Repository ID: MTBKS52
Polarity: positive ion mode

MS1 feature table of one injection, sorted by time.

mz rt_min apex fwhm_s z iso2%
130.003 3.78 8.1e0 6 - -
608.611 3.79 5.7e1 5 2 -
635.072 3.79 5.0e1 2 - -
600.622 3.79 1.5e1 3 - -
431.245 3.79 1.2e1 4 - -
680.072 3.80 6.1e1 3 - -
1794.357 3.80 5.1e1 3 1 108
681.079 3.80 4.8e1 7 - -
581.720 3.80 4.5e1 2 - -
1793.377 3.80 1.1e1 3 - -
579.916 3.81 9.5e0 3 - -
925.090 3.81 1.6e1 4 - -
186.960 3.84 2.7e1 3 - -
339.059 3.85 1.3e1 7 - -
989.302 3.85 9.1e0 4 - -
757.202 3.86 7.1e0 2 - -
603.123 3.86 4.3e1 3 1 -
629.145 3.86 1.5e1 3 - -
605.130 3.86 1.4e1 3 - -
1199.221 3.87 5.3e1 3 1 -
600.115 3.87 5.0e1 5 - -
1168.258 3.87 1.2e1 2 - -
601.099 3.88 1.3e1 4 - -
141.957 3.89 2.2e1 5 - -
458.225 3.91 5.3e1 3 - -
630.120 3.92 1.0e1 3 - -
633.148 3.92 5.5e1 3 - -
545.035 3.93 2.2e1 5 - -
626.165 3.93 1.7e1 5 - -
663.071 3.93 1.6e1 4 - -
787.202 3.95 3.6e1 4 - -
332.218 3.96 3.6e1 2 - -
158.004 3.96 1.6e1 9 - -
640.278 3.97 6.0e1 4 - -
177.059 3.97 1.6e1 4 - -
130.969 3.97 3.8e1 8 - -
130.966 3.98 4.4e1 5 - -
111.019 3.98 2.4e1 10 - -
145.929 3.99 1.3e1 6 - -
636.281 3.99 1.2e1 3 - -
